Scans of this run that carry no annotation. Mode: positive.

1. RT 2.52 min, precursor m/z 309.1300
WEAK [<10%]: 167.111, 181.087, 193.151, 196.096, 205.081, 206.215, 225.108, 233.154, 243.027, 243.993, 247.133, 259.041, 265.193, 273.135, 273.217, 274.071, 291.197, 298.085, 307.025
MEDIUM [10-30%]: 135.039, 170.053, 251.093, 255.066, 265.137, 271.174, 281.121, 291.122
STRONG [>30%]: 309.131

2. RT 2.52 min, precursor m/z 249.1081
MEDIUM [10-30%]: 194.071
STRONG [>30%]: 139.079, 154.021, 159.120, 161.012, 171.047, 175.100, 182.935, 186.106, 186.935, 189.095, 189.139, 192.835, 193.065, 197.059, 211.154, 213.141, 220.936, 227.079, 230.958, 230.994, 231.100, 232.121, 244.074, 245.005, 249.110

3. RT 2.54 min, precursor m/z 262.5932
MEDIUM [10-30%]: 89.062, 109.064, 111.049, 123.079, 133.065, 137.027, 141.033, 153.126, 154.046, 155.017, 155.079, 160.002, 164.064, 166.077, 175.059, 176.055, 177.006, 177.039, 185.064, 188.215, 189.117, 198.053, 199.108, 201.125, 219.014, 219.096, 227.067, 236.079, 241.063, 241.100, 243.080, 245.068, 251.055, 257.054, 260.093
STRONG [>30%]: 251.087

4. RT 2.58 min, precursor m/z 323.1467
WEAK [<10%]: 165.085, 179.077, 184.039, 261.019, 293.127, 303.230, 309.224, 321.099
MEDIUM [10-30%]: 172.012, 181.082, 197.971, 201.088, 211.146, 220.079, 223.079, 232.905, 239.075, 245.099, 250.081, 250.223, 277.006, 289.209, 305.135, 307.192, 321.134
STRONG [>30%]: 323.146

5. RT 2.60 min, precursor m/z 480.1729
STRONG [>30%]: 115.039, 127.038, 133.050, 137.057, 153.056, 173.029, 175.078, 191.111, 203.072, 209.053, 211.064, 211.166, 215.058, 222.119, 223.080, 225.112, 231.033, 235.037, 241.081, 249.109, 265.069, 267.103, 271.098, 281.138, 282.097, 295.115, 297.112, 315.121, 326.096, 329.163, 363.087, 436.000, 459.145, 478.157, 478.222, 480.178

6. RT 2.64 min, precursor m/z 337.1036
WEAK [<10%]: 110.023, 131.124, 182.037, 234.098, 251.086, 274.898, 281.141, 292.902, 298.986, 302.886, 305.095, 311.929, 319.128, 319.690, 321.880, 335.148, 335.210
MEDIUM [10-30%]: 120.081, 121.046, 127.040, 193.045, 194.084, 213.028, 220.073, 230.054, 237.096, 250.090, 274.113, 280.117, 306.160, 317.121, 321.127
STRONG [>30%]: 337.104

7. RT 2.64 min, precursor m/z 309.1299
WEAK [<10%]: 98.976, 245.042, 279.134, 290.002, 291.081, 307.143
MEDIUM [10-30%]: 125.097, 132.077, 145.048, 159.042, 163.103, 167.069, 175.110, 177.068, 181.044, 206.990, 215.073, 219.022, 219.140, 221.102, 235.132, 263.079, 263.101, 264.920, 265.144, 272.000, 277.178, 279.098, 280.057, 293.011, 294.137, 295.101
STRONG [>30%]: 309.128

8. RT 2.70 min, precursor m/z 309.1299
WEAK [<10%]: 88.949, 148.067, 203.050, 219.105, 245.099, 261.924, 264.998, 285.098
MEDIUM [10-30%]: 123.043, 162.047, 162.090, 173.157, 177.012, 180.047, 205.030, 210.082, 211.070, 223.094, 225.034, 246.016, 247.014, 251.121, 255.038, 257.022, 259.961, 266.934, 267.171, 268.912, 275.206, 289.148, 291.054, 293.185, 299.055, 307.114, 307.155
STRONG [>30%]: 309.131

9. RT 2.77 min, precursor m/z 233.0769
WEAK [<10%]: 99.876, 129.053, 214.084, 218.104, 218.848
MEDIUM [10-30%]: 91.060, 98.947, 139.103, 167.080, 173.080, 177.087, 195.914, 200.950, 215.123, 217.149, 222.054
STRONG [>30%]: 217.109, 233.080

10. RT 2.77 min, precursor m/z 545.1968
MEDIUM [10-30%]: 85.031, 177.010, 177.100, 181.033, 181.052, 197.062, 221.019, 225.115, 228.910, 229.076, 235.147, 241.100, 247.089, 269.138, 276.185, 282.863, 289.067, 297.167, 300.918, 301.011, 308.062, 328.120, 336.163, 339.112, 341.125, 344.166, 369.150, 372.083, 382.064, 506.926, 507.514, 527.908, 537.151, 542.684
STRONG [>30%]: 181.076, 545.198

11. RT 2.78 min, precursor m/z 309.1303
MEDIUM [10-30%]: 117.093, 125.091, 139.077, 141.090, 149.074, 161.093, 174.976, 176.983, 177.010, 178.034, 181.057, 187.047, 189.008, 195.062, 219.097, 221.075, 239.125, 248.073, 251.131, 253.072, 261.042, 267.157, 267.166, 271.154, 272.102, 282.087, 287.022, 288.136, 290.098, 291.093, 295.056, 300.079, 307.158, 307.189
STRONG [>30%]: 137.057, 309.131

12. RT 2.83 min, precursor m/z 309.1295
WEAK [<10%]: 174.962, 269.278, 280.850
MEDIUM [10-30%]: 98.966, 125.055, 191.069, 193.025, 205.066, 215.064, 228.076, 237.035, 237.081, 237.860, 241.097, 245.042, 250.191, 251.156, 252.072, 263.033, 264.301, 288.115, 290.079, 291.067, 293.041, 293.120, 297.143, 299.113, 307.119, 307.185
STRONG [>30%]: 307.152, 309.131

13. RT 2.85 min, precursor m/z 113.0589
WEAK [<10%]: 96.887
STRONG [>30%]: 113.059

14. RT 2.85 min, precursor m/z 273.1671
WEAK [<10%]: 121.103, 176.105, 177.004, 181.049, 190.134, 200.028, 203.001, 205.012, 233.069, 233.108, 234.064, 244.927, 245.095, 255.024, 271.134
MEDIUM [10-30%]: 142.023, 171.070, 242.074
STRONG [>30%]: 273.168

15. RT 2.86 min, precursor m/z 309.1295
WEAK [<10%]: 142.026, 147.077, 170.126, 171.117, 197.031, 206.075, 219.084, 227.135, 231.151, 237.088, 256.017, 279.178, 281.151, 289.141, 290.151, 293.048, 299.082, 307.146
MEDIUM [10-30%]: 109.066, 110.069, 117.073, 117.119, 119.088, 182.047, 191.965, 202.012, 219.017, 229.157, 241.099, 249.121, 251.049, 251.131, 291.057, 291.169
STRONG [>30%]: 181.046, 309.133

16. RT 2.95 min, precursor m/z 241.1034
MEDIUM [10-30%]: 133.097, 161.131, 187.077, 192.051, 193.123, 207.142, 212.096, 216.929, 223.096, 224.926
STRONG [>30%]: 241.104

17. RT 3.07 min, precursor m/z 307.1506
WEAK [<10%]: 93.074, 121.028, 145.099, 147.116, 166.067, 170.071, 175.018, 175.107, 189.005, 190.066, 190.091, 198.097, 202.075, 207.062, 221.155, 231.073, 235.104, 242.075, 250.075, 263.108, 266.095, 267.064, 274.895, 286.937, 288.093, 289.144, 290.144, 290.192, 291.157, 301.073, 305.248
MEDIUM [10-30%]: 125.062, 158.071, 200.092, 305.137
STRONG [>30%]: 307.152

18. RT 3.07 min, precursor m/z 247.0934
MEDIUM [10-30%]: 94.076, 122.069, 167.036, 183.092, 193.079, 206.135, 217.158, 220.135, 228.101, 231.064, 245.083
STRONG [>30%]: 109.064, 191.078, 238.915, 247.093

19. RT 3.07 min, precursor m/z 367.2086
WEAK [<10%]: 272.099, 287.066, 341.162, 349.228
MEDIUM [10-30%]: 109.099, 158.993, 177.005, 189.084, 203.050, 209.047, 211.099, 218.074, 218.127, 220.061, 232.103, 237.152, 238.146, 242.090, 244.968, 251.080, 265.079, 299.090, 309.110, 313.134, 319.976, 323.114, 347.206, 349.053, 349.189, 351.225, 364.702, 365.179, 365.202
STRONG [>30%]: 236.138, 365.141, 367.211

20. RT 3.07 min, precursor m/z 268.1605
WEAK [<10%]: 187.071
MEDIUM [10-30%]: 84.963, 125.056, 139.105, 174.050, 189.093, 203.061, 208.173, 211.114, 214.038, 225.151, 229.037, 229.079, 249.122, 249.147, 251.074, 251.159, 253.129
STRONG [>30%]: 95.081, 125.091, 149.128, 162.857, 188.062, 209.117, 249.062, 249.087, 268.158

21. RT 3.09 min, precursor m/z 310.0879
MEDIUM [10-30%]: 207.036
STRONG [>30%]: 95.052, 95.086, 97.034, 107.089, 163.042, 163.977, 167.068, 170.068, 177.060, 180.131, 182.061, 194.070, 194.120, 202.049, 208.986, 211.079, 215.076, 217.102, 217.166, 220.067, 223.078, 227.064, 230.038, 235.095, 237.035, 243.067, 249.083, 249.105, 263.103, 282.013, 291.079, 295.077, 307.943, 308.152, 310.085

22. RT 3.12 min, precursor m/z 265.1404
WEAK [<10%]: 139.049, 141.163, 155.061, 163.002, 163.119, 173.053, 191.113, 197.118, 207.102, 209.127, 217.084, 245.158, 247.067, 251.999, 263.044, 263.069
MEDIUM [10-30%]: 119.090, 124.050, 167.103, 219.105, 220.085, 229.133, 243.123, 249.146
STRONG [>30%]: 265.142

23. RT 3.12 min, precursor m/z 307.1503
WEAK [<10%]: 83.052, 117.091, 125.095, 146.971, 172.940, 174.076, 177.007, 177.074, 179.008, 182.933, 189.123, 191.130, 193.167, 194.071, 197.014, 205.075, 212.099, 227.059, 231.049, 234.116, 234.153, 238.079, 242.214, 243.030, 245.074, 245.289, 246.069, 252.186, 279.061, 289.132, 289.172, 295.060, 305.139, 305.234
STRONG [>30%]: 307.152

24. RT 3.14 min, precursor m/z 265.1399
WEAK [<10%]: 93.070, 111.007, 111.063, 121.065, 129.053, 135.074, 141.085, 167.103, 173.095, 181.122, 183.089, 184.052, 185.119, 189.126, 201.128, 203.061, 203.104, 207.091, 207.137, 211.143, 217.076, 231.049, 238.931, 242.109, 248.057, 249.148, 251.889, 252.136, 255.123, 261.998
MEDIUM [10-30%]: 209.116
STRONG [>30%]: 265.141

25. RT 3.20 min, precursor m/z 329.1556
WEAK [<10%]: 111.040, 155.076, 160.136, 167.067, 179.106, 181.122, 182.055, 193.112, 213.092, 224.174, 225.087, 226.123, 231.118, 232.097, 237.142, 238.057, 249.093, 256.027, 267.093, 277.178, 301.142, 310.215, 312.134, 313.158, 327.139
MEDIUM [10-30%]: 161.060, 197.128, 211.072, 212.087, 235.040, 251.107, 253.069, 253.091, 293.174, 311.127
STRONG [>30%]: 329.156

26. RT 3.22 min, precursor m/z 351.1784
WEAK [<10%]: 113.058, 255.142, 269.974, 293.116
MEDIUM [10-30%]: 101.058, 115.110, 133.051, 162.057, 163.136, 181.060, 205.121, 209.080, 228.106, 233.105, 237.111, 239.075, 244.027, 251.159, 269.150, 271.098, 279.084, 285.065, 293.147, 296.855, 303.115, 305.136, 311.117, 315.138, 315.195, 317.181, 324.099, 330.911, 334.186, 335.196, 349.155
STRONG [>30%]: 351.176

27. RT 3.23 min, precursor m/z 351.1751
MEDIUM [10-30%]: 273.155
STRONG [>30%]: 87.066, 101.064, 107.046, 108.051, 113.062, 125.093, 133.049, 155.108, 165.055, 177.007, 182.061, 219.054, 225.064, 237.029, 239.124, 247.068, 258.087, 262.930, 263.021, 263.208, 265.059, 267.086, 267.103, 269.082, 269.157, 289.058, 290.066, 294.174, 307.080, 309.175, 327.132, 333.153, 335.223, 349.160, 349.204

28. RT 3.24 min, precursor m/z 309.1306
MEDIUM [10-30%]: 97.030, 107.039, 113.060, 117.067, 127.076, 151.102, 163.111, 165.126, 166.031, 167.074, 175.099, 177.052, 181.116, 193.123, 193.156, 195.048, 208.098, 210.088, 219.063, 226.129, 227.166, 239.007, 244.114, 246.000, 252.180, 262.114, 266.082, 269.108, 283.135, 291.074, 292.186, 295.114, 307.183, 307.193
STRONG [>30%]: 307.156, 309.132

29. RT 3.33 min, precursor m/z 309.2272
MEDIUM [10-30%]: 101.116, 115.078, 151.097, 153.094, 175.113, 181.047, 193.145, 199.150, 209.148, 225.004, 228.893, 255.187, 259.070, 263.205, 270.273, 275.087, 276.877, 281.035, 286.065, 290.087, 291.200, 293.209, 295.046, 298.033, 302.097, 307.133, 307.158
STRONG [>30%]: 117.090, 151.039, 175.133, 183.094, 209.168, 257.051, 259.150, 279.132, 298.113

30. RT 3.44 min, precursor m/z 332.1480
MEDIUM [10-30%]: 123.085, 142.125, 149.062, 161.138, 167.057, 181.157, 275.097, 280.204, 297.143, 303.084, 313.141, 313.197
STRONG [>30%]: 100.121, 105.038, 137.095, 163.035, 167.075, 168.075, 177.164, 180.075, 181.084, 189.112, 196.084, 201.080, 211.076, 213.182, 330.172

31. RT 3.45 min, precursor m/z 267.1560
MEDIUM [10-30%]: 152.046, 204.990, 221.078, 226.962, 230.931, 251.131, 251.188, 264.020
STRONG [>30%]: 182.091, 193.087, 207.062, 211.122, 215.105, 231.127, 233.011, 240.930, 247.173, 249.065, 261.122, 267.154

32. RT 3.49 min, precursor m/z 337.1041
WEAK [<10%]: 100.125
MEDIUM [10-30%]: 155.108, 183.078, 193.209, 239.072, 281.038, 286.145, 289.134, 297.133, 301.125, 309.157, 319.110, 320.150, 335.101, 335.199
STRONG [>30%]: 151.045, 151.099, 184.076, 205.095, 232.109, 275.877, 279.121, 291.119, 320.186, 321.182, 326.100, 335.174, 337.102

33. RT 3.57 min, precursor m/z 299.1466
WEAK [<10%]: 83.003, 95.077, 165.045, 191.130, 248.079, 263.169, 271.085, 281.241, 293.076, 297.236
MEDIUM [10-30%]: 121.100, 123.083, 164.145, 181.090, 195.129, 200.095, 221.081, 242.062, 251.074, 265.095, 275.252, 281.164
STRONG [>30%]: 299.145

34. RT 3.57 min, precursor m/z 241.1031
WEAK [<10%]: 137.973
MEDIUM [10-30%]: 93.070, 154.977, 181.122, 188.969, 191.144, 207.131, 211.067, 227.091
STRONG [>30%]: 109.101, 157.009, 177.042, 183.097, 195.173, 207.088, 221.075, 241.104

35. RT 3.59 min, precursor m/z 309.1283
MEDIUM [10-30%]: 113.064, 117.067, 123.081, 137.987, 149.096, 155.096, 161.022, 162.011, 165.042, 178.143, 181.087, 183.113, 185.083, 187.003, 189.125, 191.105, 195.137, 198.151, 209.156, 219.049, 219.140, 220.043, 226.156, 245.043, 247.107, 255.171, 265.103, 265.138, 267.096, 277.115, 286.074, 291.128, 305.081, 306.090, 307.165
STRONG [>30%]: 309.133

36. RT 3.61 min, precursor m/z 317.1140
WEAK [<10%]: 98.972, 99.024, 99.044, 101.039, 117.056, 123.043, 133.052, 137.095, 176.041, 177.007, 179.072, 182.992, 189.128, 200.013, 205.141, 231.028, 251.092, 260.095, 277.168, 305.060, 308.107, 310.043, 315.244
MEDIUM [10-30%]: 148.030, 149.061, 150.062, 158.995, 194.049, 222.086, 237.030, 249.025, 281.792, 291.038, 309.046
STRONG [>30%]: 107.050, 317.112

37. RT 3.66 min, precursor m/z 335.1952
MEDIUM [10-30%]: 76.039, 137.053, 144.012, 151.104, 162.039, 167.072, 189.109, 233.114, 249.146, 273.118, 279.158, 293.171, 300.224, 311.174, 317.302, 325.891, 333.095, 333.175, 333.215, 333.252
STRONG [>30%]: 113.060, 145.010, 154.130, 162.019, 173.136, 177.092, 178.077, 213.002, 215.140, 228.124, 272.099, 276.198, 291.057, 317.143, 333.124

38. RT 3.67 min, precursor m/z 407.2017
MEDIUM [10-30%]: 85.062, 123.087, 125.035, 144.007, 144.110, 147.046, 151.040, 171.002, 185.134, 189.087, 204.013, 205.055, 235.064, 237.118, 242.940, 243.141, 265.142, 293.136, 293.959, 325.169, 342.214, 349.131, 349.198, 350.099, 359.869, 363.178, 368.175, 370.207, 382.087, 390.207, 399.355, 405.186
STRONG [>30%]: 251.125, 321.109, 405.241, 407.207

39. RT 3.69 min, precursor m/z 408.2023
STRONG [>30%]: 113.096, 140.988, 155.076, 163.113, 180.075, 181.076, 183.100, 191.072, 191.144, 205.087, 225.130, 233.114, 239.075, 240.129, 250.071, 251.126, 252.125, 265.154, 268.116, 291.154, 293.138, 301.159, 308.170, 309.003, 309.164, 311.082, 323.032, 347.224, 350.158, 353.191, 378.173, 388.219, 390.223, 399.164, 406.237, 408.208

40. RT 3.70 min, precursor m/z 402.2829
WEAK [<10%]: 99.083, 103.084, 123.074, 146.034, 149.133, 179.073, 193.092, 198.008, 198.156, 227.103, 233.115, 235.138, 239.094, 241.180, 245.149, 255.053, 270.050, 299.117, 303.049, 312.905, 320.090, 323.182, 329.016, 357.309, 375.201, 383.174, 385.274, 385.986, 400.193
MEDIUM [10-30%]: 85.028, 105.069, 144.099, 197.153, 272.112
STRONG [>30%]: 400.268, 402.286

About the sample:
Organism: Homo sapiens
MS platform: maXis
Preparation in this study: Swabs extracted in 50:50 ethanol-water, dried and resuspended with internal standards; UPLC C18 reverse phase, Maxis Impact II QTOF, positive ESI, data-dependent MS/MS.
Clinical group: healthy
Method: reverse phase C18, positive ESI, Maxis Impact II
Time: Week 5
Material: skin swab, armpit
Project: Lululemon clothes study
Tags: clothes, beauty
